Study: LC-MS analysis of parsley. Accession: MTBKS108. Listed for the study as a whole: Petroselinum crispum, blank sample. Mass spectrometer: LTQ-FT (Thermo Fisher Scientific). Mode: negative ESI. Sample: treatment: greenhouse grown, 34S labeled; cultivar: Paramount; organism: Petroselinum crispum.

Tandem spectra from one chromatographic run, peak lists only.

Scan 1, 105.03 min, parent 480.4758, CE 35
ABUNDANT (over 25%): 419.474 | LESS ABUNDANT (5 to 25%): 224.061 / 462.444 / 229.228 / 464.303 / 239.296

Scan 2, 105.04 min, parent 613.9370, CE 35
ABUNDANT (over 25%): 499.876 / 473.250

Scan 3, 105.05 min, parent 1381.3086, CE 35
ABUNDANT (over 25%): 1337.004

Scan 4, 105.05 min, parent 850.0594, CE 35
ABUNDANT (over 25%): 781.490 / 786.638 / 759.543 / 800.743 / 803.042 / 660.399 | LESS ABUNDANT (5 to 25%): 523.436 / 763.286 / 595.519 / 656.663

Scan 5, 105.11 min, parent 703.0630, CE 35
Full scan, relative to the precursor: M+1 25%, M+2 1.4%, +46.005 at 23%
ABUNDANT (over 25%): 617.045 | LESS ABUNDANT (5 to 25%): 659.097 / 634.977 / 658.477

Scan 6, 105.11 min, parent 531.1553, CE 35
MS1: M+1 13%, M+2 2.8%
ABUNDANT (over 25%): 501.163 / 457.206 / 519.177 | LESS ABUNDANT (5 to 25%): 475.042 / 486.908 / 507.717 / 487.763 | LOW ABUNDANCE (up to 5%): 522.558 / 502.420 / 484.955

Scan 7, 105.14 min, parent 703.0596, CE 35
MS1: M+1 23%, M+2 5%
ABUNDANT (over 25%): 617.079 | LESS ABUNDANT (5 to 25%): 634.822 / 659.102 / 616.458 | LOW ABUNDANCE (up to 5%): 658.496

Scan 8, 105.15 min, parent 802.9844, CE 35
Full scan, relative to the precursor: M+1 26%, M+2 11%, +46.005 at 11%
ABUNDANT (over 25%): 756.960 / 717.012 / 670.928 | LESS ABUNDANT (5 to 25%): 713.080 / 759.045 / 758.407 / 712.459

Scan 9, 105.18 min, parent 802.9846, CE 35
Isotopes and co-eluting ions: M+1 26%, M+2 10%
ABUNDANT (over 25%): 756.887 / 716.976 / 671.066 / 712.965 | LESS ABUNDANT (5 to 25%): 759.000

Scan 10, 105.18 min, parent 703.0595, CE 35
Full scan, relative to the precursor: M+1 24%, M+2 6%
ABUNDANT (over 25%): 617.118 / 618.142 | LESS ABUNDANT (5 to 25%): 658.976 / 634.868 / 659.981 / 635.864

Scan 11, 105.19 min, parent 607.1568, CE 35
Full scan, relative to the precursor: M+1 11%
ABUNDANT (over 25%): 269.071 / 565.166 / 270.082 / 271.063 / 475.250 / 547.150 / 563.941 | LESS ABUNDANT (5 to 25%): 563.159 / 474.180 / 473.234 / 560.803 / 445.271 / 546.225 / 313.172 / 517.846 / 584.933

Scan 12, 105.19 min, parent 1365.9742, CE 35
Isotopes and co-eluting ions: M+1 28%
ABUNDANT (over 25%): 1205.958 / 1105.919

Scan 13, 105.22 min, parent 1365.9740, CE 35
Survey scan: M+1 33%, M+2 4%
ABUNDANT (over 25%): 1205.954 | LESS ABUNDANT (5 to 25%): 1105.882 | LOW ABUNDANCE (up to 5%): 1005.977

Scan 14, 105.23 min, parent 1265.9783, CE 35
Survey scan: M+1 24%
ABUNDANT (over 25%): 1105.986 | LESS ABUNDANT (5 to 25%): 1005.904

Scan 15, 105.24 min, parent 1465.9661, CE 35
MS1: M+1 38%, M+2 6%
ABUNDANT (over 25%): 1305.753 / 1205.757 | LESS ABUNDANT (5 to 25%): 1354.685 / 1381.220 / 1329.027 / 1393.223 / 1206.365 / 1331.553 / 1318.332 / 1105.911 / 1440.201 / 1230.896 / 1161.905 / 1445.627 | LOW ABUNDANCE (up to 5%): 1153.743 / 1325.264

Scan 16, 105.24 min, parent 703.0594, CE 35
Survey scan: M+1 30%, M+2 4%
ABUNDANT (over 25%): 618.137 / 617.079 / 659.244 | LESS ABUNDANT (5 to 25%): 660.098 / 636.007 / 634.862 / 658.137

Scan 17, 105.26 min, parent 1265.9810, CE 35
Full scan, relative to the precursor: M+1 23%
ABUNDANT (over 25%): 1105.864 | LESS ABUNDANT (5 to 25%): 1005.947

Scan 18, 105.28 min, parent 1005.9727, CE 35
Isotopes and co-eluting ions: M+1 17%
ABUNDANT (over 25%): 985.905 | LESS ABUNDANT (5 to 25%): 965.896 / 986.950 / 644.025 | LOW ABUNDANCE (up to 5%): 794.060 / 743.830

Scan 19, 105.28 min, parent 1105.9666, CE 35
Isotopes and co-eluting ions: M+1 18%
ABUNDANT (over 25%): 1085.867 | LESS ABUNDANT (5 to 25%): 1065.923 / 893.937

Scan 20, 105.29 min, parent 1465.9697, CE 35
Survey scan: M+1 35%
ABUNDANT (over 25%): 1305.927 / 1205.805 | LESS ABUNDANT (5 to 25%): 1318.958 / 1438.892 / 1206.512 / 1376.109 / 1168.008 / 1346.316 | LOW ABUNDANCE (up to 5%): 470.146 / 1286.064

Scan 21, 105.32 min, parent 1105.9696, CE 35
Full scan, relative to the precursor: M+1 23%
ABUNDANT (over 25%): 1085.907 | LESS ABUNDANT (5 to 25%): 1086.853 / 1065.776 / 894.012 | LOW ABUNDANCE (up to 5%): 644.010 / 744.017

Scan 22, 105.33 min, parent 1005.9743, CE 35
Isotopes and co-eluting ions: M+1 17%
ABUNDANT (over 25%): 985.935 | LESS ABUNDANT (5 to 25%): 875.939 / 986.969 / 965.942 / 644.011 / 744.116 | LOW ABUNDANCE (up to 5%): 794.286

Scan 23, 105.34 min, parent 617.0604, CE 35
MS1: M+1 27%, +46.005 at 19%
ABUNDANT (over 25%): 269.211 / 485.079 / 572.607 | LESS ABUNDANT (5 to 25%): 394.991 / 573.623 / 425.031 / 383.117 / 570.677 / 598.557 / 341.036 / 347.081 / 584.983 / 558.718 / 544.919 / 527.005 / 396.922 / 529.458 / 588.301 / 505.345 / 559.752 / 603.480 / 599.330

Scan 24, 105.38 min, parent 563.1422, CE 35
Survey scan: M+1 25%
ABUNDANT (over 25%): 269.124 / 518.893 / 517.783 / 536.096 / 525.304 / 506.858 / 431.286 / 503.570 / 544.578 | LESS ABUNDANT (5 to 25%): 327.177 / 447.170 / 519.908 / 545.216 / 382.063 / 514.854 / 497.396 / 416.022 / 539.287 / 442.940 / 513.527 / 402.031 / 479.287

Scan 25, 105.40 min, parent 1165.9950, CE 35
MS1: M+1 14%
ABUNDANT (over 25%): 1146.203 / 1006.207

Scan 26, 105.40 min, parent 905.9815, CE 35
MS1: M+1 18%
ABUNDANT (over 25%): 886.141 | LESS ABUNDANT (5 to 25%): 544.080 / 879.371 / 888.256 / 693.912 / 883.665

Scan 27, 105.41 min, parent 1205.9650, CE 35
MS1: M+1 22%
ABUNDANT (over 25%): 1186.188 / 1185.471 / 1174.798 / 743.890 / 1166.012 | LESS ABUNDANT (5 to 25%): 994.058 / 914.982 / 1075.717 / 856.010 / 644.269 / 1093.938 / 723.544 / 944.335 / 544.349
